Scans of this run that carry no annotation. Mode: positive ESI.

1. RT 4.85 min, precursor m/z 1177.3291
120.0806 26; 126.0550 16; 136.0734 32; 138.0542 84; 140.0702 18; 159.0920 24; 168.0648 56; 186.0756 48; 204.0869 100; 366.1393 66; 367.1474 14; 512.1885 42; 670.8228 12; 683.2886 14

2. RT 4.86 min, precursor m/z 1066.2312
91.0549 15; 96.0450 16; 100.0879 16; 126.0528 32; 136.0752 18; 138.0553 74; 168.0673 26; 186.0774 38; 204.0867 100; 274.0994 20; 366.1390 30; 367.1475 20; 587.6241 15; 876.7542 16

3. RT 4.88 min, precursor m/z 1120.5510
120.0820 20; 126.0561 18; 136.0741 29; 138.0547 38; 144.0644 20; 168.0636 55; 186.0734 38; 195.1072 18; 204.0866 100; 205.0898 19; 274.0910 26; 292.1030 20; 366.1417 42; 1002.8968 17

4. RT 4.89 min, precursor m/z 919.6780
84.0830 70; 86.1021 93; 107.9652 69; 115.0864 81; 126.0599 71; 159.0967 100; 159.9730 81; 263.1336 71; 329.2385 68; 392.2371 79; 437.2829 71; 541.2424 77; 671.3147 68; 791.4180 77

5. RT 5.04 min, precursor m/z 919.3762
87.0545 35; 115.0872 38; 119.0858 37; 132.0822 45; 132.1096 33; 159.0928 100; 183.1495 70; 199.1046 53; 226.1158 43; 243.1676 38; 340.1878 34; 405.2725 35; 484.7767 33; 534.3002 38

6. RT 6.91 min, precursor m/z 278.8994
90.9759 6; 121.0250 15; 123.0423 7; 149.0229 100; 149.0578 6; 150.0258 10; 157.0523 7; 175.1061 6; 178.0826 11; 201.0518 6; 206.1062 7; 217.1198 6; 218.0727 7; 262.0963 7

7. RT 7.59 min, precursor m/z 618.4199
121.0635 41; 165.0867 40; 247.2047 36; 287.9483 39; 291.2296 68; 353.9580 33; 413.9736 36; 415.9707 29; 455.9866 30; 477.9882 34; 485.3460 36; 540.0032 100; 558.0127 51; 618.4195 29

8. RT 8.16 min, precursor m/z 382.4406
93.0678 8; 97.0661 10; 129.0024 8; 147.1202 8; 184.0730 13; 190.9918 7; 214.2518 37; 215.2521 10; 243.2978 9; 246.2274 8; 296.1173 8; 312.1563 8; 360.2633 8; 382.4399 100

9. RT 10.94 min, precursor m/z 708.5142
383.1472 6; 439.2044 16; 440.2104 11; 495.2692 79; 496.2716 34; 497.2732 8; 551.3307 100; 552.3340 35; 607.3936 83; 608.3967 43; 609.3982 16; 663.4556 73; 664.4579 27; 665.4627 7

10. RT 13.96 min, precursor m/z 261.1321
86.9139 10; 95.0520 9; 105.0688 13; 118.0710 9; 121.0641 9; 133.1013 9; 146.0834 10; 161.0995 10; 183.0980 10; 189.0950 9; 204.1000 9; 245.1472 9; 259.1251 9; 261.1312 100

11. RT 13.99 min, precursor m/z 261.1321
122.0638 11; 142.0822 6; 146.1000 6; 147.0818 8; 153.0949 6; 161.0945 16; 164.1084 6; 179.1025 8; 189.0941 9; 204.1072 8; 219.1260 6; 220.1706 7; 259.1495 6; 261.1310 100

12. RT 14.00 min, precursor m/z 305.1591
77.9614 7; 91.0542 10; 102.0548 8; 112.0858 9; 170.9599 8; 172.0872 8; 175.1333 10; 193.1248 10; 212.2356 9; 218.1150 7; 229.1217 11; 246.2505 8; 303.2420 8; 305.1577 100

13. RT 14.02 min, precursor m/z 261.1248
105.0693 25; 107.0451 33; 123.0392 39; 133.0628 33; 146.0621 28; 147.0756 40; 161.0901 44; 164.1032 32; 178.1190 26; 189.0869 54; 190.0857 40; 206.1151 28; 220.1647 35; 261.1260 100

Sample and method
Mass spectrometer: maXis
Run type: blank
Method: RPLC positive mode, maXis impact HD
Study: human breast milk metabolomics (positive mode)
Tags: breast milk, prenatal, drugs
